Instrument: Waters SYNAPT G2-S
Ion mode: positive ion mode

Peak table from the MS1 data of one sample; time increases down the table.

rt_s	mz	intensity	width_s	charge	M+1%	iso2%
66	174.992	5.0e2	25	-	-	-
66	187.127	4.9e2	60	-	-	-
66	135.927	3.9e2	25	-	-	-
66	155.974	3.9e2	28	-	-	-
66	115.957	3.6e2	28	-	-	-
66	173.013	3.4e2	23	-	-	-
66	205.017	3.3e2	31	-	-	-
66	167.975	3.2e2	28	-	-	-
66	254.994	3.1e2	33	-	-	-
66	169.967	2.9e2	33	-	-	-
66	126.948	2.7e2	41	-	-	-
66	203.973	2.3e2	33	-	-	-
71	139.008	5.7e2	28	-	-	-
71	197.130	5.6e2	16	-	-	-
71	185.884	4.8e2	23	-	-	-
71	195.100	2.7e2	21	-	-	-
71	140.989	2.6e2	28	-	-	-
71	239.938	2.5e2	32	-	-	-
74	128.986	1.3e3	36	-	-	-
74	223.095	9.5e2	40	-	-	-
74	156.011	9.5e2	31	-	-	-
74	192.945	9.3e2	61	-	-	-
74	118.943	6.5e2	21	-	-	-
74	112.989	5.5e2	20	-	-	-
74	210.967	4.6e2	44	-	-	-
74	193.937	4.5e2	28	-	-	-
74	209.941	3.6e2	51	-	-	-
74	149.024	3.3e2	52	-	-	-
74	135.946	2.9e2	20	-	-	-
74	285.947	2.8e2	33	-	-	-
74	297.829	2.5e2	21	-	-	-
74	140.962	2.3e2	56	-	-	-
74	347.815	2.0e2	28	-	-	-
74	158.970	1.9e2	41	-	-	-
74	145.017	1.7e2	48	-	-	-
79	173.931	1.3e3	40	-	-	-
79	269.918	1.0e3	31	-	-	-
79	208.955	7.9e2	33	-	-	-
79	168.925	7.0e2	36	-	-	-
79	112.968	5.8e2	40	-	-	-
79	139.963	5.6e2	64	-	-	-
79	270.021	5.5e2	31	-	-	-
79	160.965	5.3e2	56	-	-	-
79	134.943	4.7e2	33	-	-	-
79	211.945	4.3e2	28	-	-	-
79	230.891	4.2e2	41	-	-	-
79	144.992	3.1e2	31	-	-	-
79	228.892	2.7e2	59	-	-	-
79	142.980	2.5e2	36	-	-	-
79	201.886	2.4e2	23	-	-	-
79	140.996	2.4e2	31	-	-	-
79	199.021	1.9e2	28	-	-	-
82	150.915	1.3e3	56	-	-	-
82	156.975	8.5e2	40	-	-	-
82	111.969	8.5e2	89	-	-	-
82	270.023	7.9e2	33	-	-	-
82	100.932	7.6e2	56	-	-	-
82	116.975	7.0e2	59	-	-	-
82	305.953	6.4e2	28	-	-	-
82	138.964	5.4e2	48	-	-	-
82	216.942	4.1e2	64	-	-	-
82	156.963	4.0e2	40	-	-	-
82	153.008	3.7e2	53	-	-	-
82	174.009	3.4e2	28	-	-	-
82	207.968	3.1e2	44	-	-	-
82	211.960	2.3e2	28	-	-	-
87	156.023	8.0e2	28	-	-	-
87	279.865	7.2e2	56	-	-	-
87	263.906	3.2e2	28	-	-	-
87	241.881	2.8e2	28	-	-	-
87	329.986	2.6e2	25	-	-	-
87	210.963	2.5e2	28	-	-	-
87	196.914	2.4e2	33	-	-	-
87	143.983	2.1e2	20	-	-	-
87	186.921	1.7e2	36	-	-	-
87	278.836	1.7e2	23	-	-	-
87	197.909	1.7e2	33	-	-	-
87	227.973	1.7e2	28	-	-	-
90	156.008	8.7e2	44	-	-	-
90	218.869	7.8e2	44	-	-	-
90	193.932	6.1e2	31	-	-	-
90	237.960	5.3e2	48	-	-	-
90	114.960	4.7e2	28	-	-	-
90	189.946	4.6e2	59	-	-	-
90	328.968	3.9e2	36	-	-	-
90	158.119	3.8e2	12	-	-	-
90	230.899	2.9e2	25	-	-	-
90	402.811	2.9e2	23	-	-	-
90	191.919	2.1e2	31	-	-	-
90	274.862	2.0e2	20	-	-	-
90	347.995	1.9e2	20	-	-	-
90	275.886	1.9e2	56	-	-	-
90	367.916	1.2e2	24	-	-	-
94	192.941	7.1e2	44	-	-	-
94	101.965	4.9e2	28	-	-	-
94	307.865	4.4e2	33	-	-	-
94	287.920	4.0e2	31	-	-	-
94	132.904	2.6e2	36	-	-	-
94	231.901	2.1e2	23	-	-	-
94	270.918	2.0e2	33	-	-	-
99	219.936	8.2e2	40	-	-	-
99	178.910	6.1e2	49	-	-	-
99	247.889	3.1e2	43	-	-	-
99	335.862	2.7e2	52	-	-	-
99	262.860	2.7e2	36	-	-	-
99	375.853	2.5e2	40	-	-	-
99	295.872	2.2e2	41	-	-	-
99	369.830	2.1e2	23	-	-	-
99	185.116	2.0e2	51	-	-	-
99	212.919	1.2e2	40	-	-	-
102	220.935	3.8e2	41	-	-	-
102	385.840	3.7e2	40	-	-	-
102	209.939	3.6e2	40	-	-	-
102	185.985	3.5e2	40	-	-	-
102	213.889	3.5e2	31	-	-	-
102	285.882	3.1e2	72	-	-	-
102	250.992	3.0e2	36	-	-	-
102	303.884	2.9e2	41	-	-	-
102	177.127	2.7e2	49	-	-	-
102	172.862	2.4e2	48	-	-	-
102	243.899	2.3e2	33	-	-	-
102	159.969	2.2e2	59	-	-	-
102	363.865	2.0e2	56	-	-	-
102	305.864	1.9e2	40	-	-	-
102	366.107	1.8e2	28	-	-	-
102	109.970	1.8e2	28	-	-	-
107	411.759	4.2e2	44	-	-	-
107	385.835	2.2e2	33	-	-	-
107	140.992	2.0e2	41	-	-	-
107	396.790	1.9e2	31	-	-	-
107	248.904	1.7e2	31	-	-	-
110	194.117	1.4e3	36	1	14	-
110	142.959	3.9e2	20	-	-	-
110	273.888	3.7e2	36	-	-	-
110	243.883	2.6e2	35	-	-	-
110	105.963	2.3e2	135	-	-	-
110	348.887	2.0e2	51	-	-	-
110	196.890	1.9e2	24	-	-	-
115	166.086	1.4e3	15	-	-	-
115	307.860	7.3e2	44	-	-	-
115	251.906	5.7e2	52	-	-	-
115	149.061	3.7e2	25	-	-	-
115	178.123	3.3e2	28	-	-	-
115	287.915	2.2e2	43	-	-	-
115	141.072	2.0e2	33	-	-	-
118	189.044	1.4e3	12	-	-	-
118	169.019	6.7e2	12	-	-	-
118	223.981	5.3e2	12	-	-	-
118	301.075	4.7e2	216	-	-	-
118	143.039	2.9e2	12	-	-	-
118	291.862	2.4e2	48	-	-	-
118	215.890	1.9e2	44	-	-	-
122	409.182	7.8e2	12	-	-	-
122	152.071	6.6e2	16	-	-	-
122	193.132	3.6e2	56	-	-	-
122	115.979	2.8e2	36	-	-	-
126	201.075	1.4e3	12	-	-	-
126	132.081	1.4e3	12	-	-	-
126	432.280	1.3e3	13	-	-	-
126	130.065	1.0e3	12	-	-	-
126	227.081	5.7e2	23	-	-	-
126	187.096	5.6e2	28	-	-	-
126	289.162	3.9e2	44	-	-	-
126	262.860	3.8e2	40	-	-	-
126	240.009	2.7e2	20	-	-	-
126	197.079	2.0e2	28	-	-	-
130	133.087	8.2e2	25	-	-	-
130	245.135	2.9e2	33	-	-	-
130	269.137	2.6e2	43	-	-	-
130	248.905	2.6e2	40	-	-	-
130	201.109	1.8e2	44	-	-	-
135	177.112	6.4e2	25	-	-	-
135	213.073	5.7e2	12	-	-	-
135	195.099	4.7e2	23	-	-	-
135	211.094	4.0e2	28	-	-	-
135	275.147	4.0e2	28	-	-	-
135	136.931	3.9e2	81	-	-	-
135	255.880	3.2e2	136	-	-	-
135	273.858	1.6e2	36	-	-	-
138	267.121	9.5e2	48	-	-	-
138	103.956	4.1e2	125	-	-	-
138	219.899	2.8e2	59	-	-	-
138	259.152	2.4e2	36	-	-	-
138	144.982	2.3e2	31	-	-	-
143	205.089	3.9e2	43	-	-	-
143	227.129	3.2e2	33	-	-	-
143	158.098	2.3e2	72	-	-	-
143	231.960	1.8e2	25	-	-	-
146	211.145	8.8e2	16	-	-	-
146	297.167	5.4e2	28	-	-	-
146	207.985	3.0e2	48	-	-	-
146	225.911	2.4e2	68	-	-	-
146	199.095	2.3e2	44	-	-	-
146	193.086	1.7e2	40	-	-	-
150	171.100	8.1e2	41	-	-	-
150	174.128	3.9e2	15	-	-	-
150	247.896	3.7e2	25	-	-	-
150	650.660	3.1e2	23	-	-	-
150	679.170	2.3e2	25	-	-	-
150	174.938	2.3e2	28	-	-	-
150	220.935	2.3e2	40	-	-	-
154	251.126	1.2e3	44	-	-	-
154	114.970	1.0e3	96	-	-	-
154	231.061	9.4e2	20	-	-	-
154	123.081	7.5e2	20	-	-	-
154	225.044	6.0e2	20	-	-	-
154	140.996	5.0e2	25	-	-	-
154	258.016	4.6e2	33	-	-	-
154	247.893	4.6e2	31	-	-	-
154	277.154	4.4e2	20	-	-	-
154	140.961	3.8e2	28	-	-	-
154	210.113	3.5e2	20	-	-	-
154	308.870	3.2e2	49	-	-	-
154	169.087	3.1e2	20	-	-	-
154	288.922	3.0e2	36	-	-	-
154	214.920	2.9e2	48	-	-	-
154	284.926	2.9e2	35	-	-	-
154	192.938	2.9e2	61	-	-	-
154	151.076	2.4e2	36	-	-	-
154	311.938	1.8e2	40	-	-	-
158	179.063	4.4e2	100	-	-	-
158	243.884	3.7e2	20	-	-	-
158	650.836	3.1e2	16	-	-	-
158	251.898	3.1e2	69	-	-	-
158	161.097	2.6e2	59	-	-	-
158	195.122	2.2e2	28	-	-	-
166	211.144	7.6e2	25	-	-	-
166	653.660	7.6e2	40	-	-	-
166	784.600	6.9e2	31	-	-	-
166	755.125	6.6e2	12	-	-	-
166	784.391	6.2e2	23	-	-	-
166	653.495	5.8e2	28	-	-	-
166	783.991	5.7e2	28	-	-	-
166	784.797	3.6e2	28	-	-	-
166	367.827	3.1e2	69	-	-	-
166	385.841	3.1e2	36	-	-	-
166	119.090	2.8e2	92	-	-	-
166	177.128	2.1e2	31	-	-	-
166	128.951	1.8e2	59	-	-	-
166	185.884	1.7e2	36	-	-	-
171	784.197	5.8e2	48	-	-	-
171	381.083	3.4e2	64	-	-	-
171	784.592	3.2e2	40	-	-	-
171	234.865	2.5e2	104	-	-	-
171	178.123	1.9e2	52	-	-	-
171	375.849	1.7e2	35	-	-	-
171	172.862	1.6e2	96	-	-	-
174	247.889	5.7e2	36	-	-	-
174	251.902	4.7e2	36	-	-	-
174	205.084	4.4e2	40	-	-	-
174	209.115	3.9e2	28	-	-	-
174	282.220	3.1e2	23	-	-	-
174	192.926	2.8e2	25	-	-	-
174	130.009	2.8e2	99	-	-	-
174	127.973	2.3e2	56	-	-	-
174	363.863	1.4e2	31	-	-	-
178	242.889	3.6e2	44	-	-	-
178	293.137	3.3e2	36	-	-	-
178	193.939	1.4e2	31	-	-	-
182	197.918	6.5e2	68	-	-	-
182	124.965	5.2e2	51	-	-	-
182	179.990	3.8e2	69	-	-	-
182	295.151	3.5e2	28	-	-	-
182	265.141	3.0e2	112	-	-	-
182	331.882	2.6e2	44	-	-	-
182	110.961	2.6e2	84	-	-	-
182	307.149	2.4e2	51	-	-	-
182	101.959	1.7e2	44	-	-	-
186	193.919	5.1e2	92	-	-	-
186	216.934	3.2e2	140	-	-	-
186	313.883	3.1e2	96	-	-	-
186	108.962	2.9e2	64	-	-	-
186	100.511	2.9e2	100	-	-	-
186	220.931	2.3e2	33	-	-	-
191	201.112	6.9e2	43	-	-	-
191	266.915	6.3e2	87	-	-	-
191	243.121	5.7e2	35	-	-	-
191	459.236	3.9e2	16	-	-	-
191	258.886	3.5e2	56	-	-	-
191	239.958	3.0e2	48	-	-	-
191	182.962	3.0e2	52	-	-	-
191	168.917	3.0e2	151	-	-	-
191	124.966	2.9e2	33	-	-	-
191	242.883	2.3e2	31	-	-	-
191	317.853	2.0e2	44	-	-	-
191	120.081	2.0e2	25	-	-	-
191	166.086	1.9e2	48	-	-	-
191	303.884	1.4e2	69	-	-	-
194	755.869	3.6e2	23	-	-	-
194	217.860	3.3e2	112	-	-	-
194	311.837	2.9e2	51	-	-	-
194	308.865	2.8e2	40	-	-	-
194	100.932	2.4e2	100	-	-	-
194	347.203	2.1e2	25	-	-	-
194	226.955	1.9e2	31	-	-	-
194	279.154	1.5e2	33	-	-	-
194	227.126	1.5e2	16	-	-	-
199	210.939	3.3e2	25	-	-	-
199	309.170	3.1e2	80	-	-	-
199	221.162	3.1e2	52	-	-	-
199	282.224	2.8e2	59	-	-	-
199	124.976	2.7e2	100	-	-	-
199	109.969	2.7e2	89	-	-	-
199	408.857	2.1e2	49	-	-	-
199	193.949	2.0e2	36	-	-	-
202	755.371	8.8e2	20	-	-	-
202	780.790	8.3e2	25	-	-	-
202	755.626	8.0e2	20	2	47	-
202	207.100	5.5e2	84	-	-	-
202	196.095	4.1e2	40	-	-	-
202	263.904	3.8e2	23	-	-	-
202	288.863	3.3e2	51	-	-	-
202	243.900	2.9e2	87	-	-	-
202	755.876	2.8e2	35	-	-	-
202	168.924	2.7e2	76	-	-	-
202	144.982	2.5e2	87	-	-	-
202	238.937	2.5e2	36	-	-	-
202	149.927	2.1e2	80	-	-	-
206	196.913	9.2e2	124	-	-	-
206	381.224	4.4e2	28	-	-	-
206	135.045	3.5e2	36	-	-	-
206	149.955	3.0e2	56	-	-	-
206	311.934	2.9e2	25	-	-	-
210	156.890	7.8e2	99	-	-	-
210	130.065	7.4e2	25	-	-	-
210	270.912	4.5e2	23	-	-	-
210	275.889	3.8e2	133	-	-	-
210	261.130	3.4e2	56	-	-	-
210	310.937	2.9e2	124	-	-	-
210	146.060	2.4e2	40	-	-	-
210	271.150	2.4e2	23	-	-	-
210	210.944	2.2e2	92	-	-	-
210	138.981	1.9e2	35	-	-	-
210	270.890	1.6e2	31	-	-	-
210	186.926	1.2e2	31	-	-	-
214	101.940	6.6e2	115	-	-	-
214	237.933	4.4e2	31	-	-	-
214	291.859	3.9e2	56	-	-	-
214	243.882	2.7e2	35	-	-	-
214	335.861	2.6e2	72	-	-	-
214	182.933	2.3e2	44	-	-	-
214	429.241	2.1e2	51	-	-	-
214	104.955	1.5e2	43	-	-	-
214	141.935	1.4e2	40	-	-	-
219	184.886	1.1e3	147	-	-	-
219	197.909	6.3e2	64	-	-	-
219	213.923	6.2e2	199	-	-	-
219	287.916	2.7e2	21	-	-	-
219	226.159	2.6e2	31	-	-	-
219	174.938	2.5e2	115	-	-	-
219	170.928	2.3e2	28	-	-	-
219	161.095	2.2e2	44	-	-	-
219	123.081	2.0e2	40	-	-	-
219	204.951	1.9e2	40	-	-	-
219	199.094	1.5e2	31	-	-	-
222	181.933	1.4e3	240	-	-	-
222	193.917	7.5e2	247	-	-	-
222	131.951	6.7e2	108	-	-	-
222	210.929	2.5e2	84	-	-	-
222	125.972	2.4e2	196	-	-	-
222	125.965	2.1e2	25	-	-	-
222	229.861	1.5e2	40	-	-	-
227	169.914	1.9e2	43	-	-	-
227	363.862	1.6e2	44	-	-	-
230	247.891	5.2e2	23	-	-	-
230	169.933	4.4e2	168	-	-	-
230	209.944	4.3e2	36	-	-	-
230	230.890	4.3e2	48	-	-	-
230	213.890	3.4e2	20	-	-	-
230	252.898	3.2e2	40	-	-	-
230	282.220	3.1e2	40	-	-	-
230	755.865	2.4e2	23	-	-	-
230	171.102	2.1e2	36	-	-	-
230	217.889	2.0e2	20	-	-	-
230	228.892	1.7e2	48	-	-	-
230	367.821	1.5e2	36	-	-	-
230	153.919	1.4e2	24	-	-	-
234	209.941	8.8e2	120	-	-	-
234	125.986	8.1e2	247	-	-	-
234	247.896	5.5e2	51	-	-	-
234	237.941	4.6e2	43	-	-	-
234	445.805	2.1e2	51	-	-	-
234	165.922	1.9e2	36	-	-	-
234	396.792	1.9e2	31	-	-	-
234	140.989	1.8e2	33	-	-	-
234	193.943	1.5e2	41	-	-	-
238	191.932	6.6e2	115	-	-	-
238	257.135	6.2e2	23	-	-	-
238	291.863	3.2e2	20	-	-	-
238	287.918	3.0e2	49	-	-	-
238	310.933	2.9e2	52	-	-	-
238	145.930	2.7e2	125	-	-	-
238	119.958	2.6e2	28	-	-	-
242	135.993	6.4e2	96	-	-	-
242	237.937	5.0e2	104	-	-	-
242	185.885	2.7e2	36	-	-	-
242	287.924	2.0e2	20	-	-	-
242	348.887	2.0e2	69	-	-	-
242	297.873	1.9e2	36	-	-	-
242	141.072	1.6e2	52	-	-	-
